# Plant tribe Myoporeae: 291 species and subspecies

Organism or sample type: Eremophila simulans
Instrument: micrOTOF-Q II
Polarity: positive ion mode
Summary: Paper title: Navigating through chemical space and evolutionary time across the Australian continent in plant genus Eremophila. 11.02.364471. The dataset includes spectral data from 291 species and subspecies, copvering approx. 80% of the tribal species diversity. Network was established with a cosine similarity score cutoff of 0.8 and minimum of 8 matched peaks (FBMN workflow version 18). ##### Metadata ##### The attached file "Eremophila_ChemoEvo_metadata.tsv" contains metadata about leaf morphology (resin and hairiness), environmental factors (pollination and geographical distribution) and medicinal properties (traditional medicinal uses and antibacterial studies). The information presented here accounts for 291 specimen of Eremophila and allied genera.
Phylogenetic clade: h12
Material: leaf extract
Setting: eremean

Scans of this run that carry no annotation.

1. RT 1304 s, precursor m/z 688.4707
123.1161 5
190.0877 6
283.2042 8
289.2112 12
301.2177 89
302.2200 27
302.2908 5
303.2289 12
305.2312 5
317.1928 6
319.2273 100
319.3508 6
320.2273 26
335.2232 5
574.4078 5

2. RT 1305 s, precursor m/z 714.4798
133.0980 3
145.1009 5
149.1317 3
187.1396 3
204.1206 3
215.1754 2
243.1342 3
253.1962 5
257.1862 4
271.2049 40
272.2099 8
273.2202 3
299.1965 8
301.2181 8
302.2191 4
303.2324 44
304.2359 11
313.2287 2
317.2111 100
317.3300 4
318.1570 3
318.2147 17
319.2125 9
329.1833 2
363.2251 2
603.4172 3
619.4142 4
619.4659 3
621.4480 4
645.4998 3
664.5219 2
680.4293 3

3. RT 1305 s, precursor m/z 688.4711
278.1773 5
283.2091 7
284.2072 6
289.2078 7
301.2175 83
302.2257 21
303.2270 5
317.2040 7
319.2260 100
320.2274 15
353.2207 5

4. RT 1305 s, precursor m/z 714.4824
83.0810 3
120.0816 2
133.1020 2
205.1358 3
223.9838 3
229.1337 2
253.1994 3
261.1520 3
271.2057 57
272.2052 10
272.2793 3
273.2209 2
274.2380 3
285.2169 3
299.1977 17
300.2020 4
301.2228 7
302.2216 3
303.2310 56
304.2405 12
313.1693 2
315.1863 3
317.2130 100
318.2130 25
319.2218 3
335.2295 3
363.2488 3
379.2292 2
603.4371 2
603.4907 6
619.4370 3
621.4366 5
664.4606 2
679.4559 3

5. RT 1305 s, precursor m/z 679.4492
124.1169 5
133.1054 11
134.1031 5
145.1088 6
173.1354 7
201.1795 5
207.1333 5
219.1328 6
253.1995 19
271.2035 61
272.2066 15
273.2215 6
285.2159 6
289.2008 8
299.2071 21
300.2154 5
301.1547 6
301.2132 31
302.2198 9
303.2311 100
304.2365 16
304.2840 12
315.2187 9
317.2080 59
318.2162 13
319.2311 9
603.3784 6
603.4604 6
619.4281 9
621.4604 10
633.4557 6

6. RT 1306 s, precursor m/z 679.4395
95.0778 5
133.1006 28
147.1159 9
179.1076 6
187.1429 6
202.1256 6
207.1466 5
229.2033 5
239.2114 6
243.2249 5
253.1954 6
264.2089 6
271.2076 61
272.2033 13
272.2480 7
283.2134 5
285.2251 12
289.2362 8
299.1959 29
299.2431 13
300.2086 7
301.2109 56
302.2267 7
303.2303 100
303.3441 10
304.2383 14
317.2108 60
318.2118 12
319.2137 13
335.2487 6
341.2272 6
345.2524 5
585.4651 7
592.9833 5
603.4377 14
621.4534 6

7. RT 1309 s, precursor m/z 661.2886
133.1031 8
201.1620 5
243.1993 7
254.1872 5
261.1642 7
275.2370 6
299.1999 6
300.1972 5
301.2172 11
302.2277 6
303.2305 8
345.0965 100
346.0951 21
609.4092 5
661.2968 25

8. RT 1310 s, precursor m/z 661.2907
88.1197 7
184.0962 7
241.1886 5
273.2210 5
281.1840 6
283.1952 6
285.2397 5
299.2012 9
301.2193 24
302.2231 6
304.2354 7
305.2617 6
343.1851 5
345.0988 100
345.2384 5
346.1015 18
489.5241 5

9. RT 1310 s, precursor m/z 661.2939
161.1235 6
190.1420 6
243.1969 6
299.2369 6
301.2230 20
303.2744 8
307.3215 5
319.2216 10
319.3034 5
345.0965 100
346.1060 16
661.2951 35

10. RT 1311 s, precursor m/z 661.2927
133.0996 8
177.1561 7
271.2063 5
275.2455 5
299.2181 5
300.1810 7
301.2151 29
319.2459 7
320.2331 6
345.0946 100
346.0992 15
521.5026 5
528.3987 6

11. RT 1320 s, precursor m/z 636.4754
91.0511 5
133.1015 13
163.1440 11
203.1796 43
204.1928 10
207.1223 5
217.1533 5
221.1874 32
238.1835 6
251.1221 5
273.2672 5
274.2226 5
275.2620 7
283.2121 5
285.1125 5
285.2141 6
297.1855 5
299.2294 5
301.2131 10
301.2690 5
303.2328 100
304.2343 25
305.2388 5
317.2100 14
318.2100 10
319.2308 6
335.2337 5
617.4356 5
619.4311 6

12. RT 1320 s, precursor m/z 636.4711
95.0830 7
133.1031 19
175.1562 4
201.1618 5
203.1805 43
204.1791 7
219.1730 8
221.1901 25
222.1866 6
243.1809 4
271.2444 5
272.2079 5
285.2277 9
286.1911 5
287.2056 6
289.2486 5
299.2017 5
301.2124 11
302.2081 7
303.2305 100
304.2322 22
317.2137 9
318.2186 4
319.2163 5
335.2616 4
383.2616 6
620.4742 5

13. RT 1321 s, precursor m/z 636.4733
95.0841 5
95.1057 5
109.1000 4
133.0996 12
161.1305 6
174.1405 5
175.1506 8
193.1285 5
203.1790 46
204.1835 10
219.1763 5
221.1926 38
222.1911 11
237.1838 6
255.2259 4
273.2443 5
285.2202 10
301.2107 16
303.2310 100
304.2321 21
305.2384 7
315.1922 5
317.2187 10
319.2238 13
412.7865 6

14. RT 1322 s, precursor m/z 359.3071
56.0602 5
57.0705 10
67.0557 20
68.0554 9
69.0691 27
71.0473 11
71.0842 93
72.0905 6
81.0691 43
83.0872 25
85.0629 5
85.1016 100
86.1037 8
89.0593 9
95.0852 66
96.0844 9
97.1003 34
99.1205 10
109.0996 49
110.1006 7
111.1160 14
113.1311 7
121.1204 5
123.1175 21
125.1304 5
137.1317 12
145.0980 7
151.1566 5
155.1946 6
267.2724 26
268.2910 5
285.2704 9
286.3036 6
341.3074 20
343.3460 6

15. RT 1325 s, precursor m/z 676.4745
133.1035 8
169.1042 7
201.1680 4
250.8551 4
261.1871 29
262.1823 4
275.2896 5
285.1781 4
285.2130 6
297.1767 5
299.2091 5
301.2207 6
303.2344 100
304.2404 16
305.2179 5
319.2347 5
321.2143 6
357.2011 11
369.2978 4
676.4823 5

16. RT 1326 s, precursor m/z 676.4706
133.0994 12
165.0944 3
229.2077 4
261.1847 25
262.1859 6
299.1943 3
299.2381 3
303.2301 100
304.2339 26
305.2596 4
315.1819 3
319.2365 4
320.2480 4
357.1993 4
618.3915 5
619.5458 3
628.3552 4
632.3164 4

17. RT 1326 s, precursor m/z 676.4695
133.1014 7
261.1818 26
262.1864 10
285.2330 5
299.1883 5
303.2300 100
304.2346 27
305.2409 7
329.2431 3
357.1944 3
512.3548 4
533.2968 4
537.2399 3
563.4092 4
564.4810 4
659.4354 3

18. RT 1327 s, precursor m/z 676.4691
109.1154 5
133.1009 11
155.1179 3
163.1746 3
201.2071 3
261.1877 26
277.1418 3
301.2276 3
303.2306 100
304.2337 18
305.2405 3
315.2539 3
321.2011 3
563.4410 4

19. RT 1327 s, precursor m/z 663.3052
133.0983 11
201.1404 5
205.1762 6
213.1332 5
273.2509 6
279.1620 6
301.2136 18
303.2379 8
345.0948 100
346.1068 27
587.4406 5
645.3512 6
663.3142 20

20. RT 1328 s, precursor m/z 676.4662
133.0974 12
147.1108 4
213.1624 4
220.1644 4
261.1868 27
262.1884 6
262.2192 6
284.1950 5
303.2308 100
304.2353 26
305.2405 5
305.2788 7
357.2133 5
676.4569 5

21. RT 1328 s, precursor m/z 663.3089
133.1013 3
196.8587 3
265.1916 3
283.1999 3
285.2544 3
289.2434 4
301.2148 11
301.3236 3
303.2213 7
344.9135 3
345.0982 100
345.2054 5
346.1021 15
347.1139 3
605.5344 3
663.3184 20

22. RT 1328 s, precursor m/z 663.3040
133.1000 3
159.1097 2
257.1792 2
273.2238 5
299.1960 2
301.2181 9
302.2103 4
303.2347 4
304.2340 2
319.2287 3
345.0963 100
346.1028 13
347.1049 4
663.3109 17

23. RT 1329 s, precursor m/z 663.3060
283.2106 3
301.2184 8
302.2211 3
303.2289 2
345.0966 100
346.1059 16
663.3104 21

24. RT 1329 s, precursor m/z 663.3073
283.2243 2
301.2228 10
303.2227 3
345.0968 100
346.0995 20
663.3154 20

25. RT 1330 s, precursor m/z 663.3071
133.1025 2
301.2140 11
302.2215 2
303.2281 2
319.2235 2
345.0968 100
346.0995 15
347.1011 2

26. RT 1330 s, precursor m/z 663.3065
133.0996 3
301.2199 9
345.0966 100
346.0992 20
347.1001 3
663.3149 22

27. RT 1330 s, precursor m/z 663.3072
301.2154 12
302.2247 2
345.0974 100
346.0990 19
663.3118 18

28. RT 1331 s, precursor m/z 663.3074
301.2141 10
345.0974 100
346.1012 19
347.0970 3
663.3112 21

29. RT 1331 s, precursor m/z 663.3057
301.2186 8
345.0977 100
346.0984 16
347.0983 3
663.3145 20

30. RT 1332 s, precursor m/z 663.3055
301.2168 8
345.0965 100
346.0995 17
347.0988 3
663.3153 23

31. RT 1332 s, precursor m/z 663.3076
301.2150 9
345.0961 100
346.1007 17
347.1055 3
663.3163 18

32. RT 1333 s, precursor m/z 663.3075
133.1030 2
273.2205 2
301.2167 8
302.2174 2
345.0971 100
346.0994 16
347.1019 2
663.3132 20

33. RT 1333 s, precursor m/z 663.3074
301.2130 11
345.0972 100
346.0969 20
663.3146 20

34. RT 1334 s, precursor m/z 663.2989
133.1000 2
283.2025 2
301.2164 9
302.2203 2
345.0957 100
346.1008 21
347.1044 2

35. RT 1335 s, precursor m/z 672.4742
133.1060 14
285.2278 5
289.2155 22
301.2153 6
301.2515 7
303.2305 100
304.2311 24
305.2321 6
315.1836 7
317.2124 13
319.2167 10
333.2061 23
335.2212 17
591.4188 14
635.4701 6
637.4411 5
638.4436 9

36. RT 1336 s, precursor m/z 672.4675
133.1052 9
195.1483 5
285.2206 5
289.2155 19
301.2195 12
303.2308 100
303.2948 14
304.2356 22
317.2017 11
319.2253 20
333.2001 9
334.2046 4
335.2230 24
385.3638 4
497.6048 4
591.4325 11
635.5531 4
638.4734 4
639.5231 5
672.4662 4

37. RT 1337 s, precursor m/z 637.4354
133.0994 13
161.1268 7
161.1604 5
219.1675 5
247.2191 5
257.1916 7
273.2176 5
275.2327 7
283.2018 5
285.2132 6
289.2140 36
301.2249 13
302.2123 5
303.2305 100
304.2371 23
314.8818 5
315.1848 5
317.2144 13
318.2235 5
319.2379 5
321.2394 6
335.2166 16
336.2356 6
427.2869 5
561.4665 5
591.4235 8
592.4449 6
592.5212 5

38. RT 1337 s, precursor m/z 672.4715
133.0977 9
187.1681 4
207.1333 3
209.1627 4
217.0786 3
286.2161 4
289.2173 18
290.2266 3
301.2141 5
303.2313 100
304.2345 28
305.2581 5
317.2034 15
319.2430 7
333.2095 4
334.1891 4
335.2319 14
336.2248 4
591.4387 10
592.4373 6
637.4297 7

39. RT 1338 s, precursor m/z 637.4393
133.1012 13
134.1044 5
175.1405 6
195.1352 5
199.1453 4
253.1839 7
255.2030 4
285.2339 4
287.2249 5
289.2197 39
289.3087 5
290.2222 8
299.2021 5
301.2133 7
301.2701 4
303.2309 100
303.3433 4
304.2345 20
317.2197 9
318.2224 4
335.2239 7
477.3180 4
591.4160 6
592.4213 5
592.5528 4

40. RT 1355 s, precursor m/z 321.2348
81.0687 11
91.0558 10
93.0692 13
95.0844 35
105.0673 22
107.0897 13
109.0590 7
109.0983 15
119.0848 13
121.1010 13
123.1127 7
133.0997 100
134.1027 13
135.1170 44
136.1186 11
145.0980 15
147.1151 24
159.1127 26
161.1262 8
163.1130 12
163.1468 10
173.1311 15
175.1424 19
187.1488 11
189.1268 8
195.1364 15
199.1489 13
207.1377 20
209.1452 15
255.2184 12
257.1790 8
273.2291 10
274.2368 7
275.2334 18
301.2164 23
303.2250 34
